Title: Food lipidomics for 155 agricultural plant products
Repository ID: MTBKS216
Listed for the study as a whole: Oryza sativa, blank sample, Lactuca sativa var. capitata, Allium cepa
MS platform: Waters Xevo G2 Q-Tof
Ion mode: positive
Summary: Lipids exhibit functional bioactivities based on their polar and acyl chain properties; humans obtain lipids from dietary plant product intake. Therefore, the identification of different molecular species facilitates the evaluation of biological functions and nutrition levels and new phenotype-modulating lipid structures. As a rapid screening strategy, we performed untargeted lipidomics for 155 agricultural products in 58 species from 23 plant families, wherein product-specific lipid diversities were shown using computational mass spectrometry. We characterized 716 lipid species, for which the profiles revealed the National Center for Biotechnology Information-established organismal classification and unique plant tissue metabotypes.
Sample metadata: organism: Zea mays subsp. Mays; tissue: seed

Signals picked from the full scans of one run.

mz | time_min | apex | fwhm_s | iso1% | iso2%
213.147 | 5.32 | 6.6e2 | 11 | - | -
195.125 | 5.32 | 6.0e2 | 17 | - | -
712.478 | 5.32 | 5.9e2 | 18 | - | -
962.770 | 5.32 | 5.6e2 | 18 | - | -
725.429 | 5.35 | 1.9e3 | 8 | - | -
680.590 | 5.35 | 8.0e2 | 14 | - | -
638.415 | 5.35 | 5.7e2 | 8 | - | -
251.189 | 5.38 | 1.2e3 | 13 | - | -
371.318 | 5.38 | 9.7e2 | 20 | - | -
708.594 | 5.38 | 8.7e2 | 15 | - | -
724.602 | 5.38 | 7.3e2 | 13 | - | -
300.183 | 5.38 | 6.8e2 | 12 | - | -
239.127 | 5.38 | 6.1e2 | 10 | - | -
844.590 | 5.42 | 1.9e3 | 9 | - | -
195.067 | 5.42 | 1.2e3 | 9 | - | -
190.958 | 5.46 | 1.4e3 | 44 | - | -
682.633 | 5.46 | 1.2e3 | 7 | - | -
246.172 | 5.46 | 7.3e2 | 21 | - | -
213.117 | 5.46 | 7.2e2 | 17 | - | -
870.694 | 5.46 | 6.9e2 | 5 | - | -
227.129 | 5.47 | 2.0e3 | 94 | - | -
788.626 | 5.47 | 1.8e3 | 15 | 75 | -
183.105 | 5.47 | 9.3e2 | 13 | - | -
209.119 | 5.47 | 9.0e2 | 8 | - | -
241.145 | 5.47 | 8.2e2 | 10 | - | -
786.611 | 5.49 | 2.1e3 | 9 | - | -
123.081 | 5.49 | 9.7e2 | 44 | - | -
187.097 | 5.49 | 6.4e2 | 10 | - | -
245.140 | 5.49 | 6.1e2 | 34 | - | -
201.115 | 5.49 | 5.9e2 | 13 | - | -
153.090 | 5.51 | 1.3e3 | 5 | - | -
157.087 | 5.51 | 1.1e3 | 23 | - | -
151.098 | 5.53 | 1.2e3 | 47 | - | -
444.401 | 5.53 | 9.7e2 | 7 | - | -
651.570 | 5.54 | 1.2e3 | 6 | - | -
207.155 | 5.54 | 9.1e2 | 13 | - | -
262.165 | 5.54 | 6.8e2 | 19 | - | -
127.076 | 5.54 | 5.9e2 | 11 | - | -
635.479 | 5.57 | 1.2e3 | 6 | - | -
691.514 | 5.57 | 1.2e3 | 17 | - | -
712.487 | 5.57 | 8.4e2 | 14 | - | -
171.105 | 5.57 | 6.4e2 | 24 | - | -
193.142 | 5.60 | 1.4e3 | 33 | - | -
783.574 | 5.60 | 1.2e3 | 16 | - | -
269.251 | 5.60 | 8.2e2 | 11 | - | -
759.553 | 5.60 | 7.4e2 | 13 | - | -
197.117 | 5.60 | 6.6e2 | 34 | - | -
928.762 | 5.63 | 1.1e3 | 9 | - | -
338.346 | 5.63 | 8.1e2 | 15 | - | -
993.758 | 5.63 | 6.7e2 | 10 | - | -
802.635 | 5.66 | 1.1e3 | 11 | - | -
694.592 | 5.66 | 9.0e2 | 9 | - | -
729.432 | 5.66 | 7.6e2 | 9 | - | -
726.629 | 5.66 | 7.0e2 | 9 | - | -
716.517 | 5.70 | 1.4e3 | 24 | - | -
872.632 | 5.73 | 1.0e3 | 10 | - | -
269.246 | 5.73 | 7.7e2 | 10 | - | -
723.625 | 5.73 | 6.4e2 | 11 | - | -
764.638 | 5.75 | 1.7e3 | 6 | - | -
709.600 | 5.75 | 1.2e3 | 10 | 70 | -
726.645 | 5.78 | 1.1e3 | 11 | - | -
371.317 | 5.78 | 8.8e2 | 14 | - | -
195.136 | 5.78 | 8.4e2 | 6 | - | -
260.152 | 5.78 | 6.7e2 | 15 | - | -
149.932 | 5.81 | 2.1e3 | 160 | - | -
666.622 | 5.81 | 1.1e3 | 14 | - | -
829.674 | 5.81 | 7.5e2 | 9 | - | -
213.148 | 5.81 | 5.8e2 | 17 | - | -
228.130 | 5.81 | 5.8e2 | 12 | - | -
662.602 | 5.82 | 1.8e3 | 6 | - | -
669.535 | 5.82 | 1.6e3 | 9 | - | -
651.648 | 5.82 | 1.1e3 | 6 | - | -
444.409 | 5.82 | 9.4e2 | 19 | - | -
685.509 | 5.82 | 6.8e2 | 7 | - | -
241.140 | 5.82 | 5.7e2 | 9 | - | -
850.679 | 5.82 | 5.5e2 | 7 | - | -
626.574 | 5.85 | 1.9e3 | 8 | - | -
280.164 | 5.85 | 6.6e2 | 8 | - | -
758.573 | 5.87 | 1.8e3 | 6 | - | -
427.379 | 5.87 | 1.6e3 | 39 | - | -
716.526 | 5.87 | 1.5e3 | 6 | - | -
193.145 | 5.87 | 1.1e3 | 29 | - | -
195.123 | 5.87 | 8.0e2 | 10 | - | -
740.661 | 5.87 | 7.6e2 | 6 | - | -
241.144 | 5.87 | 6.2e2 | 31 | - | -
274.166 | 5.87 | 6.2e2 | 27 | - | -
704.613 | 5.89 | 2.1e3 | 5 | 56 | -
860.634 | 5.89 | 1.9e3 | 6 | - | -
998.783 | 5.89 | 1.3e3 | 4 | - | -
873.642 | 5.89 | 6.9e2 | 9 | - | -
877.748 | 5.91 | 9.1e2 | 5 | - | -
213.113 | 5.91 | 8.5e2 | 10 | - | -
814.633 | 5.92 | 1.8e3 | 5 | 60 | -
190.960 | 5.92 | 1.6e3 | 11 | - | -
179.107 | 5.92 | 7.0e2 | 3 | - | -
929.766 | 5.92 | 1.8e3 | 7 | - | -
190.958 | 5.92 | 1.6e3 | 32 | - | -
930.791 | 5.92 | 1.0e3 | 8 | - | -
185.120 | 5.92 | 9.6e2 | 5 | - | -
262.162 | 5.92 | 7.6e2 | 3 | - | -
269.136 | 5.92 | 5.5e2 | 7 | - | -
930.770 | 5.93 | 2.0e3 | 7 | 55 | -
251.188 | 5.93 | 1.8e3 | 40 | - | -
211.132 | 5.93 | 1.4e3 | 13 | - | -
153.091 | 5.93 | 7.4e2 | 17 | - | -
211.095 | 5.93 | 5.9e2 | 8 | - | -
260.148 | 5.94 | 7.6e2 | 11 | - | -
826.651 | 5.94 | 7.5e2 | 3 | - | -
144.983 | 5.94 | 6.1e2 | 46 | - | -
139.079 | 5.94 | 5.9e2 | 6 | - | -
257.138 | 5.94 | 5.6e2 | 4 | - | -
169.090 | 5.95 | 2.0e3 | 11 | - | -
786.606 | 5.95 | 9.4e2 | 13 | - | -
1070.783 | 5.96 | 1.2e3 | 4 | - | -
101.059 | 5.96 | 7.8e2 | 5 | - | -
712.484 | 5.96 | 6.5e2 | 6 | - | -
1049.794 | 5.96 | 6.4e2 | 4 | - | -
1036.803 | 5.96 | 5.6e2 | 6 | - | -
1006.745 | 5.96 | 5.5e2 | 4 | - | -
746.609 | 5.98 | 1.7e3 | 7 | - | -
262.167 | 5.98 | 6.4e2 | 6 | - | -
167.109 | 6.00 | 8.0e2 | 6 | - | -
193.148 | 6.00 | 7.3e2 | 12 | - | -
195.125 | 6.00 | 6.6e2 | 11 | - | -
845.685 | 6.01 | 1.3e3 | 11 | - | -
691.511 | 6.01 | 1.2e3 | 23 | 65 | -
872.625 | 6.01 | 7.1e2 | 18 | - | -
717.533 | 6.01 | 6.8e2 | 12 | - | -
211.135 | 6.03 | 1.0e3 | 16 | - | -
786.579 | 6.03 | 8.4e2 | 4 | - | -
759.578 | 6.03 | 6.4e2 | 9 | - | -
255.161 | 6.04 | 1.1e3 | 19 | - | -
804.672 | 6.04 | 9.5e2 | 6 | - | -
740.640 | 6.04 | 7.6e2 | 11 | - | -
139.076 | 6.04 | 5.7e2 | 34 | - | -
420.320 | 6.07 | 1.5e3 | 27 | - | -
616.577 | 6.07 | 1.4e3 | 9 | - | -
521.307 | 6.07 | 1.1e3 | 7 | - | -
972.779 | 6.07 | 8.3e2 | 11 | - | -
851.614 | 6.07 | 6.7e2 | 7 | - | -
721.615 | 6.11 | 1.8e3 | 5 | - | -
929.754 | 6.11 | 1.7e3 | 12 | - | -
661.515 | 6.11 | 1.4e3 | 9 | - | -
766.656 | 6.11 | 1.2e3 | 8 | - | -
195.100 | 6.11 | 5.5e2 | 9 | - | -
171.150 | 6.15 | 1.3e3 | 119 | - | -
623.559 | 6.15 | 1.2e3 | 11 | - | -
183.100 | 6.15 | 1.0e3 | 11 | - | -
225.113 | 6.15 | 7.1e2 | 16 | - | -
783.570 | 6.15 | 6.6e2 | 16 | - | -
792.665 | 6.16 | 2.1e3 | 6 | - | -
183.103 | 6.16 | 1.3e3 | 42 | - | -
201.114 | 6.16 | 7.6e2 | 29 | - | -
141.092 | 6.16 | 6.8e2 | 28 | - | -
253.143 | 6.16 | 6.0e2 | 33 | - | -
877.633 | 6.18 | 2.0e3 | 5 | - | -
187.094 | 6.18 | 8.8e2 | 11 | - | -
205.087 | 6.18 | 7.3e2 | 10 | - | -
157.085 | 6.18 | 6.1e2 | 11 | - | -
691.494 | 6.21 | 1.4e3 | 9 | - | -
1060.780 | 6.21 | 1.1e3 | 6 | - | -
428.380 | 6.21 | 6.6e2 | 10 | - | -
946.781 | 6.21 | 5.9e2 | 8 | - | -
153.092 | 6.22 | 9.1e2 | 20 | - | -
239.128 | 6.22 | 8.2e2 | 10 | - | -
785.582 | 6.22 | 7.8e2 | 16 | - | -
691.521 | 6.22 | 6.7e2 | 13 | - | -
257.210 | 6.22 | 6.4e2 | 20 | - | -
371.314 | 6.22 | 6.4e2 | 6 | - | -
878.740 | 6.24 | 1.7e3 | 5 | - | -
171.103 | 6.24 | 8.2e2 | 49 | - | -
671.553 | 6.26 | 1.7e3 | 9 | 61 | -
933.797 | 6.26 | 8.7e2 | 11 | - | -
712.472 | 6.26 | 5.8e2 | 10 | - | -
671.562 | 6.28 | 1.2e3 | 8 | - | -
1048.775 | 6.28 | 1.1e3 | 10 | - | -
195.137 | 6.28 | 6.7e2 | 20 | - | -
726.704 | 6.31 | 1.8e3 | 7 | - | -
706.610 | 6.31 | 1.2e3 | 7 | 71 | -
760.567 | 6.31 | 7.6e2 | 11 | - | -
859.728 | 6.33 | 1.8e3 | 7 | - | -
885.738 | 6.33 | 1.6e3 | 8 | - | -
850.670 | 6.33 | 1.6e3 | 4 | - | -
1054.802 | 6.33 | 1.5e3 | 11 | 54 | -
849.636 | 6.33 | 1.1e3 | 7 | - | -
193.143 | 6.33 | 9.9e2 | 12 | - | -
786.602 | 6.33 | 7.6e2 | 22 | - | -
237.174 | 6.33 | 7.3e2 | 7 | - | -
244.156 | 6.33 | 6.9e2 | 63 | - | -
195.122 | 6.33 | 5.7e2 | 11 | - | -
427.369 | 6.35 | 1.9e3 | 6 | - | -
185.120 | 6.35 | 6.9e2 | 9 | - | -
688.485 | 6.35 | 6.8e2 | 15 | - | -
211.132 | 6.37 | 1.5e3 | 18 | - | -
151.100 | 6.37 | 1.3e3 | 21 | - | -
1024.798 | 6.37 | 1.1e3 | 8 | - | -
157.089 | 6.37 | 7.8e2 | 27 | - | -
269.246 | 6.37 | 5.5e2 | 22 | - | -
401.291 | 6.40 | 2.2e3 | 5 | - | -
884.722 | 6.40 | 2.1e3 | 11 | 66 | 35
